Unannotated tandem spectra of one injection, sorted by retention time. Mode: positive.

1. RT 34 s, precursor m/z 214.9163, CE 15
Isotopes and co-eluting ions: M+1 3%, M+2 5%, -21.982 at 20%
111.869(38)
130.923(34)
130.965(44)
132.903(100)
133.908(33)
140.896(31)
147.929(22)
149.910(38)
153.015(25)
153.072(28)
183.932(34)

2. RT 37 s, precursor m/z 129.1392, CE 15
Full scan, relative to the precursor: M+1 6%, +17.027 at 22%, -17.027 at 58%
112.110(100)

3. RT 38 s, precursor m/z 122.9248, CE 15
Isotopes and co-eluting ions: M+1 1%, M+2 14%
100.082(44)
103.878(84)
105.137(53)
107.132(44)
107.895(86)
112.965(95)
119.907(100)
119.989(40)
121.002(37)

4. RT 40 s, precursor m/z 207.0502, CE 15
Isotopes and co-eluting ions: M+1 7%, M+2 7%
166.687(46)
189.073(100)

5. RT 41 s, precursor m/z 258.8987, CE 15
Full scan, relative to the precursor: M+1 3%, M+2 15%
125.000(13)
142.948(30)
164.929(100)
186.912(11)

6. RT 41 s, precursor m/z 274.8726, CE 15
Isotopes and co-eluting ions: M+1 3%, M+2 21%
107.060(27)
108.060(37)
142.950(100)
143.160(31)
153.067(33)
154.085(22)
168.107(36)
180.907(45)
201.041(18)
201.939(22)
214.052(29)
218.859(27)
246.882(23)
258.996(17)

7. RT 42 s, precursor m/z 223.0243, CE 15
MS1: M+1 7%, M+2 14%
105.113(100)
138.851(48)
180.905(79)

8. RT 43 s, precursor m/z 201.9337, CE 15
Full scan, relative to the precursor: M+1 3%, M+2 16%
104.853(43)
105.852(33)
106.871(42)
107.058(50)
109.965(43)
109.970(71)
110.900(40)
113.039(64)
114.982(62)
116.949(35)
121.907(34)
124.060(100)
125.066(31)
127.065(36)
136.909(33)
142.048(48)
143.031(44)
146.056(38)
148.100(51)
149.960(45)
152.984(34)
155.974(35)
162.119(41)
163.884(37)
166.158(35)
177.021(42)
180.816(41)
188.918(35)

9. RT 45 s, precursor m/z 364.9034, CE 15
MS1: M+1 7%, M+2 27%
124.034(20)
142.950(43)
143.027(35)
143.032(100)
143.125(8)
144.036(14)
156.016(6)
160.964(6)
164.929(8)
201.932(20)
203.052(40)
203.057(8)
215.027(8)
218.859(6)
222.033(8)
243.944(20)
244.079(70)
245.085(6)
256.982(9)
271.253(7)
283.117(8)
288.870(8)
305.085(8)
307.071(9)
346.175(8)
347.087(9)
347.191(8)
350.016(11)

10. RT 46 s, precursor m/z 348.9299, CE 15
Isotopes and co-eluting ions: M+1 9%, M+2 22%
115.086(52)
116.069(55)
120.002(33)
126.000(28)
136.062(100)
164.995(29)
165.065(29)
169.990(33)
170.080(76)
177.028(34)
181.060(28)
185.959(50)
191.035(48)
201.088(36)
201.935(31)
220.997(66)
227.035(41)
229.970(33)
234.062(62)
243.079(34)
246.134(43)
247.106(28)
249.006(33)
271.084(28)
287.133(36)
293.021(40)
310.199(72)
335.024(79)

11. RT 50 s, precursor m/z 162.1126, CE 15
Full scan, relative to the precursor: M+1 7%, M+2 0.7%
102.091(100)
102.097(13)
103.039(15)
162.111(56)

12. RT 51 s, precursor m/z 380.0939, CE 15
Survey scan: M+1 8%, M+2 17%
104.106(32)
104.109(100)
106.109(45)
113.035(31)
121.051(36)
142.976(36)
178.037(42)
180.902(41)
183.017(36)
201.060(33)
212.851(81)
218.013(36)
218.859(34)
220.026(52)
228.960(35)
234.064(80)
236.086(42)
245.014(31)
246.934(32)
246.939(42)
253.112(34)
266.990(31)
280.056(63)
311.080(83)
315.149(43)
319.038(55)
323.027(37)
334.743(39)

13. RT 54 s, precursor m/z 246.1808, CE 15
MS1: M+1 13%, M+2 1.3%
100.073(12)
100.077(11)
101.081(5)
106.067(4)
111.067(9)
117.102(100)
118.088(4)
118.106(12)
130.087(6)
136.057(6)
142.085(4)
145.084(5)
150.095(5)
167.065(6)
183.147(7)
186.914(4)
200.171(9)
221.138(6)
239.932(4)
246.181(17)

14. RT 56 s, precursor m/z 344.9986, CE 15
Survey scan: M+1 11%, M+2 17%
110.985(29)
112.907(26)
119.033(29)
132.009(28)
136.064(96)
137.066(25)
164.929(46)
168.937(47)
177.055(32)
180.906(47)
186.912(63)
193.989(24)
196.876(100)
201.934(29)
202.893(66)
203.075(37)
207.044(36)
212.851(71)
212.960(30)
218.861(86)
228.911(30)
248.059(24)
271.115(28)
273.240(34)
305.841(33)
318.280(32)
325.167(25)
344.996(63)

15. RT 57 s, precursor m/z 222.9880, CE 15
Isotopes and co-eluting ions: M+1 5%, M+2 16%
113.093(29)
120.046(29)
129.040(51)
136.100(65)
137.070(29)
138.105(51)
145.078(47)
147.093(29)
175.012(63)
193.077(100)

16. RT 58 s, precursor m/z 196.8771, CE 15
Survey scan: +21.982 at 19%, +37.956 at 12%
100.074(100)
126.023(82)
129.104(53)
136.005(60)
137.100(36)
139.125(58)
148.945(31)
156.066(58)
157.048(53)
173.073(33)

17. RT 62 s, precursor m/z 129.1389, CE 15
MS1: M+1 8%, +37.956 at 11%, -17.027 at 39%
112.108(100)
112.111(36)

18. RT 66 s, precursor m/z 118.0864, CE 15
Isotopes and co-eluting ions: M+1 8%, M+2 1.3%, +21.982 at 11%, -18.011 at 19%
102.091(84)
118.086(100)

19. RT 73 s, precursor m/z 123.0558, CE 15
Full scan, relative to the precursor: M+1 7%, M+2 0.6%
100.941(13)
104.007(13)
109.041(10)
116.853(22)
117.070(12)
118.880(12)
121.039(16)
123.053(100)
123.057(61)

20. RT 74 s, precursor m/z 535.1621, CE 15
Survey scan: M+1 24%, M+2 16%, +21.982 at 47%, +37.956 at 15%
125.015(8)
126.024(8)
127.033(56)
130.049(5)
136.066(6)
159.005(11)
177.031(12)
185.038(10)
185.098(34)
186.106(60)
218.076(38)
219.081(13)
230.096(12)
231.039(5)
231.045(11)
238.066(8)
256.073(19)
256.079(17)
257.077(5)
272.020(5)
288.053(5)
288.070(11)
289.051(6)
306.079(9)
362.130(28)
491.171(100)
492.177(22)
535.163(11)

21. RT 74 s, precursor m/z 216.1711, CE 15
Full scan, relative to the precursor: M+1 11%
100.078(28)
100.991(7)
112.112(31)
113.119(7)
114.103(7)
128.060(9)
128.950(25)
129.057(9)
130.062(12)
130.137(13)
135.090(13)
136.934(8)
144.024(10)
144.043(11)
144.960(7)
145.051(9)
149.968(7)
151.126(9)
153.911(8)
156.956(7)
173.955(11)
174.995(8)
193.007(12)
198.113(7)
198.968(100)
199.146(8)
200.963(29)
203.099(7)

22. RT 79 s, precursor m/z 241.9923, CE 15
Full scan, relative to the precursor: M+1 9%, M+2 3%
105.954(6)
106.036(4)
135.087(4)
137.043(5)
137.110(5)
140.016(6)
142.096(3)
143.048(6)
149.105(6)
173.973(4)
195.147(3)
199.966(5)
200.965(100)
202.974(6)
204.927(4)
218.973(4)
218.979(5)
222.013(4)

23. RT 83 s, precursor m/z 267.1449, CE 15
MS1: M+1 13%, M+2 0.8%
110.034(14)
122.071(100)
123.079(60)
124.085(34)
127.033(54)
129.072(9)
136.062(28)
139.097(27)
139.102(10)
140.018(13)
151.088(13)
151.917(18)
157.998(13)
160.074(10)
174.026(10)
182.002(72)
184.001(12)
190.964(18)
192.113(12)
192.982(14)
197.999(12)
198.972(12)
207.973(11)
209.140(38)
237.132(29)
238.134(16)
239.149(17)
267.144(21)

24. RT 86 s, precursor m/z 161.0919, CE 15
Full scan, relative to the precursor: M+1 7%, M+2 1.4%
102.091(15)
102.941(19)
103.038(24)
115.053(36)
119.050(100)
120.080(16)
123.044(22)
136.060(25)

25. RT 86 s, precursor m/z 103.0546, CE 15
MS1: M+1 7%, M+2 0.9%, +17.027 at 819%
103.054(100)

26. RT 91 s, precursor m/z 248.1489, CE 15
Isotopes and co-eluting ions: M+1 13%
108.064(47)
108.950(49)
110.057(44)
118.068(36)
119.037(58)
123.077(44)
130.050(46)
134.073(95)
136.061(42)
136.966(37)
137.065(42)
137.973(34)
138.047(49)
143.951(54)
163.957(97)
167.915(34)
173.076(34)
178.042(54)
186.061(88)
188.033(47)
190.987(100)
191.971(42)
191.982(87)
202.923(41)
203.007(40)
228.967(36)
231.946(37)
248.145(58)

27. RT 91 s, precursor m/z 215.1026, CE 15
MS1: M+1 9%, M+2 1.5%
106.066(42)
107.953(42)
108.068(40)
109.076(87)
110.043(53)
110.098(58)
112.076(36)
112.114(100)
118.066(84)
123.085(44)
124.095(49)
128.048(58)
136.891(42)
137.071(53)
138.097(40)
142.050(51)
143.065(60)
144.082(87)
146.999(60)
167.113(58)
169.100(42)
171.082(44)
179.024(53)
180.119(51)
197.131(73)
198.126(58)
198.872(56)
198.964(69)

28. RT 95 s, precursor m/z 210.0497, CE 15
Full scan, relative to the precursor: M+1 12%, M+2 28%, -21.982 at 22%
107.979(47)
110.975(50)
111.983(53)
119.988(50)
121.957(63)
132.906(53)
134.096(53)
141.068(53)
143.024(44)
148.111(69)
150.982(100)
153.015(78)
153.067(42)
155.120(61)
166.028(64)
166.085(39)
168.979(39)
170.971(42)
173.998(47)
179.907(53)
195.012(44)

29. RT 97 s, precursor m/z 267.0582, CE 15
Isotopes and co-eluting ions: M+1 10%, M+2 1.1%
108.046(91)
110.061(88)
118.921(75)
120.008(65)
120.955(70)
124.088(75)
127.031(53)
136.064(40)
136.820(51)
136.932(100)
137.060(39)
143.064(42)
144.045(58)
159.968(42)
167.162(42)
167.965(40)
176.019(47)
181.112(93)
191.131(60)
193.016(40)
209.135(61)
213.849(42)
233.227(61)
234.040(49)
237.950(51)
239.151(46)
250.970(40)
254.927(79)

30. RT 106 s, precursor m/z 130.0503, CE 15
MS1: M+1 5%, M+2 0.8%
102.953(100)

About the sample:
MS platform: Waters SYNAPT G2-S
